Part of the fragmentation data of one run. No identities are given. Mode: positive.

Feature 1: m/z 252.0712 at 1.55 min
80.9447 <52>
98.9556 <90>
102.9628 <54>
104.1072 <90>
116.9662 <570>
126.9507 <80>
144.9612 <999>
165.2166 <52>
187.0085 <320>
229.0551 <196>

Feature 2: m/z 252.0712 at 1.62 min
80.9451 <159>
98.9556 <117>
103.9720 <35>
104.1068 <47>
116.9664 <546>
126.9509 <101>
144.9612 <999>
187.0082 <308>
229.0562 <230>

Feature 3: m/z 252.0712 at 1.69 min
60.9556 <49>
80.9449 <115>
98.9560 <65>
104.1070 <68>
116.9664 <551>
126.9503 <128>
144.9613 <999>
187.0077 <237>
229.0555 <200>

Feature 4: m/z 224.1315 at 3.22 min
58.0662 <114>
60.0817 <87>
79.0553 <183>
91.0555 <166>
93.0712 <542>
119.0507 <80>
121.0664 <178>
165.0569 <350>
200.9753 <37>
224.1311 <999>

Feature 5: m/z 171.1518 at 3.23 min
55.0553 <210>
72.0454 <853>
83.0866 <210>
89.0721 <787>
89.9411 <390>
107.9518 <187>
111.0461 <86>
130.9683 <298>
148.9791 <669>
171.1514 <999>

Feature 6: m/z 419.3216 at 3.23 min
57.0709 <504>
71.0865 <999>
85.1024 <493>
86.0975 <219>
102.0562 <170>
149.0255 <744>
173.0945 <134>
173.1308 <117>
201.0899 <119>
219.1369 <277>

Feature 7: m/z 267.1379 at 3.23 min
56.0505 <144>
57.0344 <24>
58.0661 <45>
74.0610 <999>
84.0456 <29>
120.0825 <479>
166.0885 <394>
221.1319 <80>
249.1265 <52>
267.1376 <224>

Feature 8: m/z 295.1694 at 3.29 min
84.0454 <257>
86.0975 <999>
120.0824 <447>
136.0773 <125>
165.0564 <65>
166.0882 <234>
182.0835 <134>
231.1156 <139>
277.1210 <156>
295.1695 <86>

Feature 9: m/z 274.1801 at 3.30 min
72.0817 <294>
86.0975 <766>
104.8967 <73>
115.0881 <835>
132.1035 <505>
143.0833 <999>
203.1418 <236>
219.1266 <90>

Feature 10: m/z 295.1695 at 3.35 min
86.0975 <999>
91.0553 <67>
119.0506 <74>
120.0823 <59>
123.0455 <27>
136.0775 <460>
165.0562 <52>
182.0834 <105>
278.1172 <50>
295.1693 <94>

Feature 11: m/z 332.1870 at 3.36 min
72.0817 <176>
84.0455 <536>
86.0974 <999>
102.0562 <699>
121.1030 <157>
132.1035 <446>
155.0835 <273>
173.0943 <525>
201.0897 <559>
259.1934 <207>

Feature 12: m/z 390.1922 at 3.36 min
84.0455 <999>
86.0974 <668>
102.0563 <401>
129.0673 <103>
132.1036 <656>
167.0843 <129>
195.0792 <97>
231.1005 <96>
241.0843 <174>
259.0960 <126>

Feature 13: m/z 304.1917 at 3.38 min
56.0505 <146>
74.0610 <795>
86.0974 <369>
100.0771 <286>
101.0723 <232>
107.0506 <182>
113.0612 <158>
132.1037 <285>
145.0991 <999>
173.0944 <915>

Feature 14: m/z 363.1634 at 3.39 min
69.0345 <190>
83.0501 <463>
86.0973 <73>
112.0771 <178>
139.1137 <587>
140.0723 <192>
167.1089 <999>
168.0677 <97>
186.0780 <78>
242.1416 <582>

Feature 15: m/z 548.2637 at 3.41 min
84.0455 <781>
86.0975 <595>
102.0563 <999>
132.1037 <305>
155.0835 <540>
173.0943 <482>
183.0788 <384>
201.0891 <231>
219.1367 <330>
330.1330 <208>

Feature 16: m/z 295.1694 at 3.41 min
72.0817 <44>
86.0975 <114>
91.0555 <175>
107.0505 <27>
119.0507 <167>
132.1042 <33>
136.0775 <999>
150.0794 <59>
249.1627 <31>
295.1688 <155>

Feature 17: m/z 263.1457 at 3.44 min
56.0505 <19>
69.0706 <13>
70.0661 <165>
86.0975 <999>
104.0541 <50>
133.0336 <43>
150.0605 <184>
169.1356 <20>
217.1392 <14>
263.1448 <120>

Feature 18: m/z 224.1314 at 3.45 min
58.0661 <141>
60.0818 <85>
79.0552 <215>
91.0555 <195>
93.0711 <655>
95.0504 <39>
119.0507 <92>
121.0665 <234>
165.0567 <401>
224.1310 <999>

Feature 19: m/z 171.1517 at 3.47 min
55.0553 <211>
72.0453 <927>
83.0867 <225>
89.0721 <807>
89.9410 <305>
107.9519 <123>
111.0456 <148>
130.9680 <320>
148.9789 <496>
171.1513 <999>

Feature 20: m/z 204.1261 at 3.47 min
68.9653 <36>
81.0710 <224>
109.0663 <999>
111.0457 <84>
123.0819 <326>
138.0570 <77>
141.0930 <128>
148.0643 <42>
169.0882 <757>
187.0986 <56>

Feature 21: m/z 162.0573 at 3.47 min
80.9461 <100>
94.9119 <61>
116.0508 <138>
116.9741 <93>
117.9810 <123>
134.0619 <123>
138.9879 <69>
139.9843 <129>
144.0463 <165>
162.0570 <999>

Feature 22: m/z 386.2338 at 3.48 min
70.0663 <45>
72.0816 <36>
83.0614 <110>
93.0458 <54>
95.0615 <143>
110.0728 <810>
112.0883 <42>
156.0783 <138>
340.2273 <230>
386.2331 <999>

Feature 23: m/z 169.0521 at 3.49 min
79.0552 <91>
81.0709 <385>
95.0868 <112>
109.0663 <577>
111.0092 <173>
111.0456 <78>
123.0821 <328>
126.0327 <228>
141.0565 <999>
169.0518 <606>

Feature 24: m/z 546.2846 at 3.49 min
72.0816 <306>
84.0454 <103>
86.0975 <999>
102.0562 <128>
141.0676 <101>
159.0782 <119>
187.0745 <136>
247.1318 <108>
300.1588 <250>
399.2282 <108>

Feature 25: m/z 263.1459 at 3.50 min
56.0504 <70>
61.0115 <53>
70.0660 <78>
86.0975 <999>
104.0541 <224>
147.0651 <37>
150.0603 <149>
189.0766 <86>
217.1400 <37>
263.1456 <115>

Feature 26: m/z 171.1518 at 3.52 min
55.0552 <179>
72.0454 <906>
83.0866 <257>
89.0721 <999>
89.9411 <290>
107.9520 <164>
111.0454 <112>
130.9680 <265>
148.9790 <512>
171.1514 <904>

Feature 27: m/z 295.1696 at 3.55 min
86.0973 <67>
91.0554 <224>
107.0505 <11>
119.0507 <143>
120.0823 <19>
121.0663 <30>
132.1035 <13>
136.0775 <999>
249.1610 <15>
295.1687 <53>

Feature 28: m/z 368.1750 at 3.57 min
105.0711 <99>
107.0503 <96>
130.0879 <99>
133.0666 <999>
149.0620 <102>
177.0569 <253>
195.0677 <171>
203.1049 <86>
279.1046 <181>
297.1157 <151>

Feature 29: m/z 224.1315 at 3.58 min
58.0662 <134>
60.0818 <76>
79.0553 <193>
91.0555 <170>
93.0711 <672>
119.0508 <77>
121.0664 <203>
155.9768 <44>
165.0568 <366>
224.1310 <999>

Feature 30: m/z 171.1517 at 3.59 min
55.0552 <277>
72.0454 <887>
83.0865 <240>
89.0721 <800>
89.9410 <255>
111.0456 <159>
130.9681 <251>
148.9789 <446>
153.0930 <131>
171.1514 <999>

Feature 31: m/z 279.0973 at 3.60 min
57.0709 <48>
121.0300 <39>
124.0882 <39>
149.0253 <715>
173.0534 <58>
201.0488 <315>
204.0455 <48>
219.0595 <361>
244.1279 <23>
279.0967 <999>

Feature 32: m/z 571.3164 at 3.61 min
70.0661 <999>
72.0818 <213>
84.0455 <95>
86.0975 <214>
102.0563 <76>
133.0625 <81>
213.0894 <88>
215.1419 <284>
230.1165 <908>
243.1369 <80>

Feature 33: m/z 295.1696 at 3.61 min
86.0976 <47>
91.0554 <208>
119.0507 <138>
121.0664 <28>
132.1038 <16>
136.0775 <999>
249.1625 <18>
278.1423 <14>
295.1691 <93>

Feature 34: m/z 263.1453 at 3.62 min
56.0505 <641>
61.0117 <370>
70.0661 <135>
86.0975 <94>
104.0542 <999>
116.0722 <308>
120.0823 <368>
132.1038 <53>
215.1418 <70>
263.1442 <252>

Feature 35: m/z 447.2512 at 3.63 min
60.0454 <157>
72.0817 <999>
84.0455 <92>
86.0975 <239>
102.0563 <176>
132.1037 <181>
173.1307 <84>
201.1260 <361>
219.1368 <375>
229.1212 <326>

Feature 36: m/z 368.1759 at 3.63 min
105.0713 <104>
107.0508 <100>
133.0666 <999>
175.0783 <51>
177.0571 <199>
195.0679 <103>
253.0872 <48>
255.1039 <107>
279.1053 <145>
297.1169 <127>

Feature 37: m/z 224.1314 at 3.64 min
58.0661 <138>
60.0818 <85>
79.0553 <245>
91.0555 <176>
93.0711 <678>
95.0504 <47>
119.0508 <89>
121.0664 <235>
165.0568 <451>
224.1310 <999>

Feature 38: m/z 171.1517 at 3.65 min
55.0552 <262>
72.0453 <999>
83.0866 <288>
89.0721 <805>
89.9410 <335>
107.9518 <149>
111.0455 <199>
130.9681 <261>
148.9790 <469>
171.1514 <991>

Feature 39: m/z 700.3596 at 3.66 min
70.0661 <999>
84.0454 <239>
86.0975 <520>
102.0562 <239>
213.0897 <184>
230.1163 <850>
231.1008 <222>
241.0851 <101>
259.0963 <238>
372.1812 <156>

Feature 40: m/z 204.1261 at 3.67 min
81.0710 <312>
99.0816 <61>
109.0663 <999>
111.0455 <107>
123.0822 <320>
127.0773 <77>
138.0576 <70>
141.0929 <138>
169.0881 <714>
187.0993 <93>

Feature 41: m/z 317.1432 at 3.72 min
81.0709 <239>
84.0819 <130>
86.0975 <144>
102.0927 <999>
103.0962 <133>
123.0457 <737>
123.1183 <156>
149.0615 <152>
175.0777 <522>
299.1320 <337>

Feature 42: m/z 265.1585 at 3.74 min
55.0552 <112>
72.0817 <999>
120.0824 <138>
166.0885 <124>
265.1578 <57>

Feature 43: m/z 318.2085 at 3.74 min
55.0553 <45>
60.0454 <219>
72.0817 <635>
86.0975 <160>
87.0564 <184>
114.0928 <199>
132.1034 <75>
159.1149 <999>
173.1312 <73>
187.1103 <488>

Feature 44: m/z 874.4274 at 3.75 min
60.0453 <239>
70.0661 <999>
84.0455 <582>
86.0976 <320>
102.0564 <873>
157.0628 <216>
230.1164 <638>
286.1067 <201>
546.2460 <315>
645.3155 <343>

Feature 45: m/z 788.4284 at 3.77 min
70.0661 <999>
84.0455 <170>
86.0974 <238>
102.0564 <170>
112.0883 <407>
189.0895 <104>
217.0845 <143>
230.1155 <108>
241.1325 <454>
788.4232 <489>

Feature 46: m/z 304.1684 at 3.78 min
55.0552 <138>
72.0817 <999>
130.0669 <69>
132.0824 <77>
146.0619 <270>
159.0937 <151>
188.0729 <576>
205.0999 <537>
287.1432 <88>
304.1689 <179>

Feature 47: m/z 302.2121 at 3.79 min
55.0552 <44>
72.0817 <999>
86.0975 <150>
132.1038 <61>
143.1198 <746>
157.1356 <20>
171.1150 <473>
185.1315 <14>
203.1434 <17>
231.1733 <27>

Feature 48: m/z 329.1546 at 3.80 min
70.0660 <45>
72.0821 <19>
91.0554 <191>
107.0504 <38>
119.0508 <122>
120.0826 <84>
121.0664 <22>
136.0776 <999>
166.0885 <39>
329.1527 <45>

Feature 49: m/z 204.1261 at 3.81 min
79.0552 <41>
81.0710 <257>
99.0818 <44>
109.0662 <999>
111.0455 <74>
123.0820 <313>
127.0768 <79>
141.0928 <94>
169.0881 <772>
187.0985 <67>

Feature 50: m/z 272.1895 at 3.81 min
58.0661 <999>
61.0115 <62>
81.0710 <150>
84.0817 <73>
100.8733 <49>
115.0403 <51>
123.1183 <194>
133.0334 <291>
140.1452 <69>
272.1888 <869>

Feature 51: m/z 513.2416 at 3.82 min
70.0660 <104>
72.0818 <32>
84.0819 <999>
119.0743 <110>
129.1038 <498>
135.0697 <33>
194.9487 <33>
203.0834 <60>
269.1316 <91>
513.2411 <583>

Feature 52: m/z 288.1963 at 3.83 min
55.0552 <60>
72.0817 <999>
86.0975 <274>
129.1039 <970>
132.1035 <156>
143.1195 <27>
157.0992 <360>
189.1254 <43>
253.1113 <15>
288.1938 <15>

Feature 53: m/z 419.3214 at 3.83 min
57.0709 <489>
70.0661 <61>
71.0865 <999>
72.0818 <428>
85.1022 <468>
86.0975 <140>
116.0723 <58>
127.1500 <96>
149.0253 <809>
270.1494 <59>

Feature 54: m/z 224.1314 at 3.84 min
58.0661 <126>
60.0818 <77>
79.0552 <197>
91.0555 <155>
93.0711 <619>
119.0508 <83>
121.0663 <203>
164.0726 <117>
165.0569 <363>
224.1309 <999>

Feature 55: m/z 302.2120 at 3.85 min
55.0552 <70>
70.0660 <44>
72.0817 <999>
86.0975 <174>
132.1036 <132>
143.1196 <484>
159.0932 <86>
171.1150 <467>
203.1411 <127>
285.1271 <50>

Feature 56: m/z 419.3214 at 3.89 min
57.0709 <539>
70.0660 <48>
71.0865 <999>
72.0817 <195>
85.1022 <441>
86.0975 <172>
91.0554 <46>
117.8597 <46>
127.1503 <53>
149.0252 <808>

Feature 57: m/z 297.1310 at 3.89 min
56.0504 <579>
61.0116 <334>
74.0609 <31>
104.0542 <999>
120.0825 <171>
166.0883 <83>
226.1470 <32>
249.1270 <73>
297.1316 <59>

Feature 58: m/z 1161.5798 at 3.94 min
60.0454 <615>
70.0661 <553>
84.0455 <370>
86.0975 <999>
102.0561 <422>
128.1088 <188>
129.0678 <170>
147.0783 <178>
157.0626 <321>
173.1308 <777>

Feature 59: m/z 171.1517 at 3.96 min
55.0552 <233>
72.0453 <999>
83.0866 <311>
89.0720 <830>
89.9411 <265>
107.9520 <126>
111.0818 <123>
130.9682 <170>
148.9791 <456>
171.1512 <982>

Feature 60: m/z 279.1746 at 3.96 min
69.0708 <102>
86.0975 <836>
108.0456 <85>
120.0823 <999>
124.0886 <92>
149.0253 <360>
201.0490 <163>
204.0462 <110>
219.0595 <195>
279.1730 <110>

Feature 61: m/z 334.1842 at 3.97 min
56.0505 <627>
61.0115 <370>
86.0976 <375>
104.0542 <999>
127.0879 <120>
130.0701 <394>
132.1039 <280>
175.0923 <720>
203.0877 <847>
203.1418 <379>

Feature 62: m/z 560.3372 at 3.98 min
72.0817 <302>
84.0454 <61>
86.0975 <999>
102.0563 <59>
132.1036 <169>
185.1673 <228>
213.1624 <200>
330.1699 <95>
342.2068 <99>
348.1804 <82>

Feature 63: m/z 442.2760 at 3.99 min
72.0817 <638>
107.0505 <672>
112.1133 <50>
149.0616 <109>
205.1359 <176>
206.1202 <809>
220.1353 <52>
276.2115 <53>
425.2483 <51>
442.2753 <999>

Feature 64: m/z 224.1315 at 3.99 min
58.0661 <136>
60.0818 <97>
79.0552 <208>
91.0554 <192>
93.0711 <619>
95.0502 <47>
119.0510 <74>
121.0664 <196>
165.0568 <333>
224.1310 <999>

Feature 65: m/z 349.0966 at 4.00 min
107.0507 <139>
123.0459 <215>
135.0456 <176>
137.0253 <999>
149.0621 <157>
151.0409 <183>
153.0567 <102>
164.0489 <107>
177.0569 <93>
181.0517 <112>

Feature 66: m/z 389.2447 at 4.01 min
60.0454 <120>
86.0976 <999>
87.0564 <80>
105.0712 <49>
128.1090 <49>
173.1308 <547>
189.1259 <405>
201.1260 <287>
311.0951 <52>
314.2129 <67>

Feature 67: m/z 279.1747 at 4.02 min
69.0708 <110>
86.0975 <999>
120.0823 <74>
124.0885 <22>
149.0253 <111>
166.0882 <51>
201.0488 <51>
204.0461 <35>
219.0595 <61>
279.1735 <53>

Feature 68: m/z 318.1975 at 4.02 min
69.0709 <143>
86.0975 <999>
118.0667 <35>
141.1043 <27>
144.0826 <33>
146.0619 <163>
159.0939 <49>
188.0731 <416>
205.0998 <424>
272.1776 <19>

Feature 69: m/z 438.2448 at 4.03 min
72.0817 <240>
91.0552 <47>
119.0507 <190>
147.0459 <999>
204.1045 <521>
274.1947 <37>
275.1790 <48>
292.2054 <324>
421.2178 <36>
438.2442 <381>

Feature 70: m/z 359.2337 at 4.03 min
69.0707 <120>
86.0975 <999>
87.0563 <64>
96.0819 <63>
98.0248 <69>
141.1039 <205>
155.1200 <208>
183.1153 <136>
200.1419 <796>
228.1372 <292>

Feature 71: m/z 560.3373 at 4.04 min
70.0661 <88>
72.0817 <289>
84.0454 <91>
86.0975 <999>
102.0561 <86>
132.1038 <198>
185.1669 <237>
201.1258 <86>
213.1619 <192>
342.2069 <115>

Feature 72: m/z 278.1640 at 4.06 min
55.0553 <111>
57.0345 <211>
69.0709 <169>
81.0710 <168>
97.0660 <890>
101.0610 <124>
115.0769 <999>
123.0820 <128>
125.0614 <170>
278.1653 <106>

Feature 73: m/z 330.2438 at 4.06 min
55.0552 <83>
72.0817 <999>
77.0404 <22>
95.9734 <21>
100.9674 <22>
151.9730 <24>
171.1513 <382>
172.9524 <23>
199.1465 <308>
231.1737 <33>

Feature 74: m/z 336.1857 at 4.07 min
105.0713 <99>
107.0506 <124>
131.0510 <135>
133.0666 <754>
145.0668 <254>
147.0825 <48>
171.0826 <133>
237.0947 <57>
265.1257 <999>
283.1365 <64>

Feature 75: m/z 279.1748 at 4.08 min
86.0975 <101>
103.0555 <48>
120.0824 <999>
124.0886 <22>
132.1037 <19>
149.0253 <49>
201.0488 <26>
204.0460 <20>
219.0596 <34>
279.1738 <64>

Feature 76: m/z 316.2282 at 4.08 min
69.0708 <57>
81.0710 <13>
86.0975 <999>
89.1223 <10>
132.1037 <49>
157.1356 <571>
185.1309 <306>
193.9025 <12>
194.1839 <12>
203.1429 <22>

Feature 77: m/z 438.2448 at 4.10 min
72.0817 <282>
86.0977 <37>
91.0552 <55>
119.0507 <178>
147.0459 <999>
204.1046 <524>
274.1942 <45>
275.1785 <85>
292.2055 <299>
438.2434 <489>

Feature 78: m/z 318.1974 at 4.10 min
69.0708 <74>
86.0975 <999>
132.1020 <49>
146.0619 <169>
188.0728 <362>
205.1009 <257>
256.0782 <48>

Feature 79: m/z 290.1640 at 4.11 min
101.0609 <238>
109.0661 <372>
111.0457 <287>
121.1028 <194>
123.0819 <193>
127.0769 <331>
139.1134 <211>
169.0882 <999>
227.1307 <420>
273.1363 <318>

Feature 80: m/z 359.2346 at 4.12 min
69.0707 <65>
86.0975 <999>
132.1036 <65>
138.0933 <104>
141.1042 <115>
155.1198 <254>
183.1156 <198>
200.1419 <789>
228.1375 <328>
245.1160 <86>

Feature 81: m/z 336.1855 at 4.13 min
86.0975 <502>
105.0713 <105>
107.0507 <133>
120.0825 <146>
131.0515 <108>
133.0666 <690>
145.0667 <257>
166.0875 <120>
171.0826 <135>
265.1257 <999>

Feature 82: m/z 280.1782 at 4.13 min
86.0975 <401>
87.1008 <169>
103.0556 <39>
104.0588 <46>
120.0823 <999>
121.0858 <983>
149.0253 <73>
150.0283 <67>
220.0633 <34>
280.1755 <132>

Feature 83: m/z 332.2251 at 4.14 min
60.0454 <180>
86.0975 <814>
87.0565 <117>
121.1025 <49>
128.1085 <91>
132.1034 <63>
173.1307 <999>
201.1259 <399>
203.1310 <86>
259.1937 <82>

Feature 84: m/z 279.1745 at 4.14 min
86.0975 <281>
103.0554 <43>
120.0823 <999>
124.0885 <24>
132.1035 <22>
149.0252 <60>
166.0880 <24>
201.0493 <27>
219.0599 <33>
279.1736 <76>

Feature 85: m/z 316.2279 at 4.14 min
63.9803 <14>
69.0708 <86>
86.0975 <999>
132.1033 <87>
133.1030 <23>
157.1355 <475>
185.1306 <309>
203.1422 <57>
204.1339 <26>
230.7628 <18>

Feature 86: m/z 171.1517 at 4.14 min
55.0553 <260>
72.0453 <986>
83.0865 <419>
89.0720 <921>
89.9410 <172>
111.0819 <352>
125.0976 <274>
130.9683 <191>
148.9787 <336>
171.1514 <999>

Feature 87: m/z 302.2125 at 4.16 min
86.0975 <999>
132.1036 <131>
143.1198 <675>
171.1150 <269>
256.1194 <23>

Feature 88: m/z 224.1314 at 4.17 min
58.0661 <179>
60.0818 <91>
79.0552 <213>
91.0553 <187>
93.0711 <669>
113.9651 <50>
119.0511 <102>
121.0663 <231>
165.0567 <415>
224.1309 <999>

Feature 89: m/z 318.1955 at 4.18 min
86.0975 <999>
97.0657 <99>
132.0825 <180>
144.0829 <147>
146.0618 <255>
159.0939 <377>
170.0615 <82>
188.0733 <438>
205.1002 <426>
301.1592 <160>

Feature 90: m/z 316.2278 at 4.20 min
81.0708 <37>
86.0975 <999>
92.9256 <13>
123.1184 <38>
129.0159 <14>
132.1036 <62>
157.1355 <559>
185.1308 <396>
211.0337 <14>
245.1883 <33>

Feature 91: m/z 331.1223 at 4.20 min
68.9981 <62>
81.0709 <107>
109.0660 <117>
121.0658 <79>
123.0454 <279>
149.0618 <999>
161.0612 <129>
165.0568 <57>
169.0874 <111>
313.1113 <197>

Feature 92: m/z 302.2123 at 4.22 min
86.0975 <999>
105.0711 <15>
119.0872 <20>
132.1036 <129>
143.1197 <664>
161.0979 <25>
162.9669 <17>
171.1151 <266>
226.1460 <15>
256.1173 <16>

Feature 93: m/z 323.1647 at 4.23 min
81.0709 <55>
95.0500 <29>
96.0819 <64>
97.0667 <27>
124.0773 <310>
136.0775 <547>
164.0727 <999>
182.0836 <871>

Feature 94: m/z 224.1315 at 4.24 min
58.0661 <138>
60.0818 <95>
79.0553 <204>
91.0555 <191>
93.0712 <656>
95.0504 <60>
119.0508 <67>
121.0665 <231>
165.0569 <400>
224.1311 <999>

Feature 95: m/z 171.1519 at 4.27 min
55.0552 <428>
72.0453 <966>
83.0866 <476>
89.0720 <792>
93.0710 <216>
107.0868 <208>
111.0819 <627>
125.0978 <387>
148.9786 <263>
171.1513 <999>

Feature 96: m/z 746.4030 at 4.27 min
69.0709 <71>
72.0817 <169>
84.0456 <78>
86.0975 <999>
102.0563 <126>
141.0677 <107>
159.0784 <92>
187.0736 <173>
300.1586 <175>
399.2268 <62>

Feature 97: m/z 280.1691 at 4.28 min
81.0710 <30>
121.1027 <35>
147.0932 <73>
173.0731 <52>
189.1045 <38>
191.0838 <261>
217.1001 <236>
220.0631 <39>
235.1106 <999>
245.1414 <81>

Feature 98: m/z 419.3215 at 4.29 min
57.0709 <632>
71.0865 <999>
85.1023 <614>
89.0061 <46>
93.8864 <46>
111.0838 <53>
149.0251 <978>
337.1053 <49>
344.6963 <55>
370.6551 <54>

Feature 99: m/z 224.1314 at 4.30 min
58.0661 <144>
60.0818 <91>
79.0552 <207>
91.0554 <212>
93.0711 <708>
95.0504 <56>
119.0510 <89>
121.0664 <242>
165.0569 <397>
224.1309 <999>

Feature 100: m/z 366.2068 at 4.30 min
60.0454 <223>
86.0975 <732>
87.0565 <171>
120.0824 <382>
128.1085 <87>
166.0885 <141>
173.1308 <999>
201.1262 <341>
207.1153 <174>
235.1109 <44>

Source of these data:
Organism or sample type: Mus musculus
Instrument: Q Exactive
Study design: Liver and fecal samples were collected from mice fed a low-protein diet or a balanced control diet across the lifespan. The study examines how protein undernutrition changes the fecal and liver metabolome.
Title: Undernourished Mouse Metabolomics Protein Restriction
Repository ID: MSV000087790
